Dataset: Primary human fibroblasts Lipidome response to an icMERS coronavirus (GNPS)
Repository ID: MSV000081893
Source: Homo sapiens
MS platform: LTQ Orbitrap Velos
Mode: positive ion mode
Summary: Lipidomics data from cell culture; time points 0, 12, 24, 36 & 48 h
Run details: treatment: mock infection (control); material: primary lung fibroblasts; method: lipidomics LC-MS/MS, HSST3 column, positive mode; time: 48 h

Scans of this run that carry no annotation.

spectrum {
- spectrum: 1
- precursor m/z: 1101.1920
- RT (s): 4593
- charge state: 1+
106.9003 ... 24 | 115.1113 ... 22 | 121.8435 ... 22 | 148.0447 ... 23 | 151.9131 ... 20 | 201.1281 ... 56 |
210.8727 ... 18 | 213.2548 ... 17 | 290.0835 ... 21 | 351.9568 ... 22 | 382.4374 ... 23 | 404.9946 ... 19 |
484.7521 ... 22 | 516.2043 ... 21 | 518.9608 ... 20 | 546.0672 ... 20 | 572.4213 ... 20 | 672.0374 ... 20 |
764.0607 ... 19 | 781.7607 ... 20 | 1036.0874 ... 24 | 1101.1986 ... 100
}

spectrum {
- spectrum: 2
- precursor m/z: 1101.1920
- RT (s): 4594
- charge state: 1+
1066.4178 ... 2 | 1083.2716 ... 5 | 1084.3256 ... 100 | 1085.0031 ... 3
}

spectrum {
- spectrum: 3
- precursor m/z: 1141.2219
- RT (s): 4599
507.7149 ... 13 | 559.5145 ... 12 | 594.7439 ... 39 | 811.4402 ... 25 | 814.9636 ... 12 | 827.2130 ... 13 |
844.9796 ... 13 | 932.8516 ... 15 | 1027.4653 ... 24 | 1034.0389 ... 23 | 1067.1599 ... 14 | 1082.3994 ... 20 |
1085.4086 ... 15 | 1095.2671 ... 16 | 1097.7778 ... 12 | 1099.3293 ... 22 | 1105.6255 ... 27 | 1106.4001 ... 27 |
1109.5861 ... 16 | 1123.5508 ... 100 | 1124.4523 ... 53 | 1125.4736 ... 12
}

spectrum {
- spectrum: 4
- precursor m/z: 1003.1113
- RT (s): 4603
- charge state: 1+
106.8949 ... 14 | 184.0730 ... 100 | 232.9595 ... 11 | 304.9755 ... 14 | 328.1612 ... 11 | 351.7505 ... 11 |
419.1638 ... 12 | 574.5764 ... 12
}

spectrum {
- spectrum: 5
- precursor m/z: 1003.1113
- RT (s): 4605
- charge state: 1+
353.7001 ... 8 | 475.2839 ... 9 | 617.3445 ... 8 | 638.8418 ... 9 | 659.7043 ... 9 | 729.5400 ... 13 |
776.3813 ... 12 | 785.1117 ... 11 | 791.3796 ... 9 | 800.9653 ... 15 | 876.3512 ... 9 | 901.8300 ... 17 |
941.9707 ... 8 | 942.8680 ... 14 | 943.9187 ... 23 | 945.0476 ... 15 | 964.9730 ... 8 | 968.0571 ... 9 |
973.7632 ... 21 | 985.1887 ... 100 | 986.1843 ... 60 | 994.2567 ... 9
}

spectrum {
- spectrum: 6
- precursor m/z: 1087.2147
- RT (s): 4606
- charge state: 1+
353.1898 ... 5 | 593.0275 ... 6 | 834.1061 ... 6 | 897.1205 ... 5 | 905.1422 ... 8 | 925.1165 ... 5 |
963.3043 ... 6 | 1002.1376 ... 5 | 1009.2648 ... 8 | 1025.1226 ... 5 | 1027.0967 ... 10 | 1027.9889 ... 6 |
1029.1412 ... 5 | 1035.2954 ... 8 | 1045.2296 ... 7 | 1046.0459 ... 6 | 1051.4266 ... 21 | 1052.3815 ... 12 |
1057.9529 ... 8 | 1069.2606 ... 54 | 1070.2795 ... 100 | 1071.0024 ... 18
}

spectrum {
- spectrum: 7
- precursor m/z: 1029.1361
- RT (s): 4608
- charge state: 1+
323.3671 ... 3 | 532.9982 ... 4 | 539.6303 ... 3 | 664.7198 ... 3 | 715.9758 ... 4 | 828.9801 ... 3 |
847.0393 ... 3 | 860.8597 ... 3 | 899.9586 ... 7 | 911.3258 ... 4 | 944.9879 ... 4 | 947.8927 ... 6 |
968.8065 ... 5 | 969.9019 ... 4 | 971.1854 ... 9 | 973.3303 ... 3 | 983.4498 ... 3 | 993.2413 ... 6 |
999.2876 ... 5 | 1010.6124 ... 10 | 1011.4139 ... 53 | 1012.2678 ... 100
}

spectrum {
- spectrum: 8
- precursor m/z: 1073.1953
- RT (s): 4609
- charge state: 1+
92.0987 ... 42 | 106.8999 ... 100 | 167.0627 ... 59 | 210.1286 ... 60 | 247.9549 ... 50 | 371.0753 ... 49 |
459.0071 ... 48 | 510.9381 ... 60 | 535.8075 ... 46 | 550.1804 ... 59 | 576.4528 ... 60 | 783.9097 ... 56 |
800.8016 ... 57 | 803.4066 ... 48 | 847.7321 ... 56 | 894.2798 ... 65 | 931.5250 ... 57 | 940.8367 ... 57
}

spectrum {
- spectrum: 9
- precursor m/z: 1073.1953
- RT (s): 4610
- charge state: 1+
565.6128 ... 4 | 662.8262 ... 3 | 746.7007 ... 4 | 791.0535 ... 4 | 836.7357 ... 5 | 922.9646 ... 3 |
923.9489 ... 6 | 926.7490 ... 3 | 941.9739 ... 4 | 950.0267 ... 4 | 975.1492 ... 6 | 976.2104 ... 6 |
1010.1578 ... 5 | 1012.0615 ... 3 | 1013.2283 ... 10 | 1015.9540 ... 4 | 1038.5287 ... 4 | 1045.2516 ... 3 |
1054.5891 ... 7 | 1055.2177 ... 27 | 1056.2015 ... 100 | 1057.2285 ... 6
}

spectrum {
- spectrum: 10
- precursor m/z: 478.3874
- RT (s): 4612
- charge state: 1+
169.0612 ... 5 | 329.2659 ... 4 | 337.4029 ... 5 | 363.4465 ... 4 | 366.4439 ... 5 | 377.4220 ... 6 |
391.1544 ... 7 | 407.4155 ... 4 | 415.3879 ... 6 | 417.4186 ... 6 | 418.3765 ... 14 | 419.3455 ... 12 |
420.3582 ... 21 | 433.4236 ... 15 | 435.4543 ... 6 | 436.3449 ... 13 | 443.3563 ... 8 | 446.3192 ... 5 |
450.5149 ... 11 | 451.5337 ... 7 | 460.3961 ... 100 | 461.3279 ... 57
}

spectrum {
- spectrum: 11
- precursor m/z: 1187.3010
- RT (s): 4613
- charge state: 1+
303.1303 ... 14 | 613.8428 ... 14 | 768.8383 ... 18 | 803.6986 ... 18 | 838.1588 ... 20 | 838.9441 ... 18 |
863.1527 ... 12 | 887.6279 ... 16 | 1025.1000 ... 14 | 1033.3512 ... 27 | 1089.0000 ... 12 | 1102.1736 ... 15 |
1115.3019 ... 12 | 1127.6262 ... 12 | 1129.2363 ... 30 | 1131.5203 ... 19 | 1132.2675 ... 43 | 1152.4357 ... 19 |
1167.9930 ... 15 | 1169.5818 ... 100 | 1170.4906 ... 50 | 1185.4532 ... 13
}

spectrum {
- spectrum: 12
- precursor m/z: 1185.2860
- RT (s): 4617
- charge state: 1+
596.7443 ... 16 | 606.9093 ... 15 | 650.7698 ... 15 | 778.9615 ... 18 | 836.9930 ... 15 | 837.8942 ... 23 |
850.8262 ... 28 | 883.9631 ... 31 | 912.1986 ... 20 | 959.2157 ... 16 | 998.1594 ... 16 | 1004.8708 ... 18 |
1024.5189 ... 17 | 1103.7747 ... 18 | 1125.2247 ... 20 | 1129.4054 ... 27 | 1130.3978 ... 17 | 1144.5178 ... 15 |
1150.3654 ... 38 | 1167.3998 ... 100 | 1168.4657 ... 84 | 1169.3574 ... 20
}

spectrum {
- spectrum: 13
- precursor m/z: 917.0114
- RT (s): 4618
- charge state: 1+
184.0733 ... 3 | 282.3150 ... 6 | 296.3306 ... 15 | 300.3254 ... 53 | 328.3566 ... 5 | 338.3773 ... 18 |
352.3929 ... 32 | 356.3881 ... 100 | 899.0009 ... 16 | 917.0135 ... 68
}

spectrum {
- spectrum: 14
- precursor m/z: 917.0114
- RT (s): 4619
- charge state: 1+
300.3294 ... 38 | 301.3271 ... 5 | 352.4338 ... 12 | 356.4396 ... 100 | 857.1040 ... 4 | 898.6064 ... 9 |
899.2205 ... 91 | 900.1807 ... 62
}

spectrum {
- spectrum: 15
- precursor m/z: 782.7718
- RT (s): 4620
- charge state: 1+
118.1228 ... 3 | 146.9815 ... 31 | 184.0729 ... 100 | 577.5183 ... 14 | 599.4996 ... 20 | 637.7034 ... 5 |
664.7297 ... 8 | 665.7347 ... 58 | 723.4905 ... 4
}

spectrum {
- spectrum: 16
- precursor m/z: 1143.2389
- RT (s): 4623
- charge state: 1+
325.1789 ... 3 | 556.3668 ... 4 | 566.2771 ... 4 | 589.8080 ... 4 | 808.8508 ... 4 | 834.7023 ... 3 |
847.0651 ... 4 | 858.0311 ... 5 | 859.1891 ... 5 | 891.7769 ... 10 | 934.3276 ... 4 | 1031.4426 ... 4 |
1073.2968 ... 4 | 1083.4106 ... 14 | 1090.7166 ... 4 | 1100.3480 ... 10 | 1101.6864 ... 4 | 1107.9797 ... 4 |
1111.3014 ... 6 | 1125.4614 ... 40 | 1126.3868 ... 100 | 1131.2014 ... 8
}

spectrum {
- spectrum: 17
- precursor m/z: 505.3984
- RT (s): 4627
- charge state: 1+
221.2245 ... 7 | 281.2663 ... 11 | 283.0454 ... 6 | 375.3834 ... 7 | 379.4197 ... 6 | 404.2169 ... 4 |
414.9424 ... 4 | 417.2639 ... 11 | 420.3874 ... 4 | 445.2901 ... 13 | 446.3784 ... 4 | 447.3657 ... 13 |
448.3626 ... 5 | 459.5046 ... 6 | 460.3569 ... 5 | 461.4906 ... 5 | 463.5417 ... 7 | 469.8806 ... 8 |
487.4665 ... 100 | 488.2281 ... 25 | 489.1256 ... 10 | 497.0823 ... 8
}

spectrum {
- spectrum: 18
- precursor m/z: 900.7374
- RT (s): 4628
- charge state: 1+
184.0624 ... 100 | 504.4650 ... 6 | 545.9195 ... 3 | 588.7534 ... 3 | 599.6570 ... 3 | 601.7161 ... 22 |
602.6757 ... 3 | 603.6362 ... 12 | 627.6318 ... 4 | 636.6763 ... 7 | 715.7731 ... 7 | 815.7960 ... 4 |
841.0775 ... 4 | 841.9391 ... 11 | 842.9495 ... 6 | 854.9637 ... 4 | 864.9795 ... 4 | 865.9257 ... 5 |
873.2405 ... 4 | 882.2029 ... 10 | 883.0540 ... 28 | 884.0613 ... 29
}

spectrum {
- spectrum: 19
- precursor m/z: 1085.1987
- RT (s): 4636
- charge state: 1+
342.2883 ... 5 | 652.6522 ... 6 | 773.8822 ... 6 | 787.4763 ... 7 | 799.4493 ... 6 | 943.1934 ... 7 |
972.2750 ... 7 | 986.9432 ... 12 | 996.2142 ... 7 | 1008.0530 ... 13 | 1023.1592 ... 6 | 1025.2089 ... 12 |
1026.9767 ... 19 | 1028.4834 ... 9 | 1043.4435 ... 5 | 1049.6840 ... 8 | 1050.3562 ... 22 | 1053.4973 ... 5 |
1066.4580 ... 9 | 1067.3458 ... 71 | 1068.2816 ... 100 | 1069.3029 ... 6
}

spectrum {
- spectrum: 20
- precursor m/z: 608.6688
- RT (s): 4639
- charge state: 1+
590.8420 ... 100 | 591.8409 ... 31
}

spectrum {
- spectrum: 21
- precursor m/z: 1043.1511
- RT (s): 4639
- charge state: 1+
97.0153 ... 8 | 113.0192 ... 9 | 135.9904 ... 11 | 140.8548 ... 11 | 142.9618 ... 9 | 184.0727 ... 100 |
223.9461 ... 8 | 374.2791 ... 10 | 385.3199 ... 9 | 401.3478 ... 10 | 428.2531 ... 8 | 548.5492 ... 9 |
681.8018 ... 8 | 769.2939 ... 9 | 808.0662 ... 10 | 996.2673 ... 10 | 1025.1348 ... 20
}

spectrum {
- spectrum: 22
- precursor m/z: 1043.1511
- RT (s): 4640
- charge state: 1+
300.3624 ... 6 | 406.2514 ... 5 | 607.7484 ... 6 | 625.8053 ... 7 | 656.9088 ... 7 | 687.3981 ... 7 |
716.2665 ... 5 | 746.9617 ... 5 | 759.9764 ... 9 | 789.0240 ... 11 | 790.7047 ... 5 | 911.2780 ... 5 |
953.9470 ... 6 | 956.5065 ... 10 | 972.0460 ... 7 | 983.5846 ... 6 | 997.2971 ... 5 | 999.2781 ... 10 |
1007.1025 ... 6 | 1008.3654 ... 12 | 1025.2377 ... 100 | 1026.1802 ... 81
}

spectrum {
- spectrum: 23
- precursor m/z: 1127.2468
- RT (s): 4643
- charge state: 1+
454.3199 ... 13 | 500.7965 ... 17 | 602.5879 ... 11 | 739.8956 ... 12 | 829.2133 ... 15 | 857.0782 ... 16 |
859.9041 ... 22 | 860.9645 ... 18 | 871.2788 ... 11 | 952.2566 ... 13 | 1015.2450 ... 16 | 1053.3650 ... 18 |
1067.1246 ... 29 | 1068.6246 ... 18 | 1071.3616 ... 15 | 1079.6760 ... 15 | 1091.4897 ... 14 | 1092.4187 ... 44 |
1095.5496 ... 15 | 1106.0570 ... 12 | 1109.3464 ... 100 | 1110.5569 ... 57
}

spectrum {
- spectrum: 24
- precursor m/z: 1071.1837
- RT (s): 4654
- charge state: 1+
279.3347 ... 3 | 309.2361 ... 3 | 321.0923 ... 4 | 372.4249 ... 3 | 379.4602 ... 4 | 409.2173 ... 3 |
464.6634 ... 3 | 564.6820 ... 3 | 699.5271 ... 3 | 703.3369 ... 6 | 740.8663 ... 3 | 758.8120 ... 3 |
778.0403 ... 3 | 888.9006 ... 3 | 983.2145 ... 3 | 1011.1967 ... 5 | 1012.1141 ... 3 | 1013.7445 ... 3 |
1035.9829 ... 8 | 1037.3165 ... 4 | 1053.4286 ... 50 | 1054.3546 ... 100
}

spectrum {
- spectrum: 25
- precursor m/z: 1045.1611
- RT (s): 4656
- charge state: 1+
105.9120 ... 34 | 121.9195 ... 34 | 123.9837 ... 28 | 128.9789 ... 31 | 184.0732 ... 100 | 248.9171 ... 32 |
297.8532 ... 32 | 355.0735 ... 31 | 418.1143 ... 34 | 550.8065 ... 35 | 589.8375 ... 39 | 613.0368 ... 31 |
772.1752 ... 42 | 837.3250 ... 41 | 918.6335 ... 35 | 924.6934 ... 35
}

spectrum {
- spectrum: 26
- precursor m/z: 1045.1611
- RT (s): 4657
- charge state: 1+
283.1134 ... 8 | 461.5092 ... 11 | 681.0397 ... 8 | 689.0016 ... 9 | 700.9371 ... 9 | 706.7860 ... 7 |
792.7817 ... 9 | 863.0020 ... 10 | 894.9440 ... 25 | 895.8619 ... 10 | 921.0514 ... 16 | 922.9984 ... 8 |
956.9988 ... 10 | 985.4824 ... 25 | 986.1901 ... 29 | 1003.0887 ... 12 | 1010.3312 ... 17 | 1016.8711 ... 13 |
1027.2266 ... 100 | 1028.1704 ... 95 | 1028.7927 ... 17 | 1036.3171 ... 9
}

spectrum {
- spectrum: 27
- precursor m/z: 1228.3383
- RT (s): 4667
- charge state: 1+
481.3510 ... 7 | 638.7107 ... 9 | 639.8762 ... 7 | 652.8932 ... 15 | 917.3733 ... 11 | 986.8938 ... 7 |
1025.6572 ... 8 | 1107.6495 ... 12 | 1155.0259 ... 7 | 1157.1565 ... 8 | 1167.1962 ... 9 | 1169.4166 ... 8 |
1171.6055 ... 11 | 1173.8112 ... 9 | 1179.6000 ... 6 | 1185.1060 ... 9 | 1190.2487 ... 12 | 1193.2523 ... 7 |
1203.5072 ... 6 | 1205.4951 ... 7 | 1211.4565 ... 100 | 1212.5192 ... 24
}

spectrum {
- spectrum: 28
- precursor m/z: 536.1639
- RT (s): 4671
147.0652 ... 3 | 149.0446 ... 43 | 167.0550 ... 12 | 221.0839 ... 11 | 223.0630 ... 11 | 225.0429 ... 2 |
239.0944 ... 6 | 281.0504 ... 60 | 297.0814 ... 2 | 299.0610 ... 100 | 320.9188 ... 3 | 326.9650 ... 3 |
341.0169 ... 9 | 344.9756 ... 14 | 359.0278 ... 16 | 415.0356 ... 55 | 417.8558 ... 8 | 451.8622 ... 2 |
476.8692 ... 17 | 503.1068 ... 8
}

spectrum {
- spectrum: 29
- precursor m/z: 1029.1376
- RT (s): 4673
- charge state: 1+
307.2539 ... 4 | 576.0774 ... 3 | 632.7791 ... 3 | 658.9681 ... 2 | 841.0453 ... 2 | 884.3002 ... 2 |
885.1191 ... 2 | 905.1315 ... 2 | 943.7052 ... 2 | 955.4821 ... 4 | 969.3367 ... 9 | 986.0461 ... 4 |
987.3632 ... 3 | 992.3385 ... 3 | 993.7354 ... 4 | 999.0603 ... 2 | 1011.2465 ... 20 | 1012.2654 ... 100 |
1013.2484 ... 2
}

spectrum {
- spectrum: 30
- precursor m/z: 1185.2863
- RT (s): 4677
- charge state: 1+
429.4118 ... 4 | 771.3765 ... 3 | 821.7802 ... 3 | 829.6490 ... 4 | 847.5667 ... 4 | 852.0287 ... 3 |
908.4315 ... 3 | 931.0103 ... 3 | 1036.2184 ... 4 | 1097.4061 ... 5 | 1105.0167 ... 4 | 1111.4641 ... 4 |
1125.1973 ... 4 | 1129.5116 ... 5 | 1132.7543 ... 3 | 1142.0160 ... 3 | 1150.4921 ... 3 | 1153.1688 ... 4 |
1163.9452 ... 4 | 1167.4666 ... 12 | 1168.5017 ... 68 | 1185.2841 ... 100
}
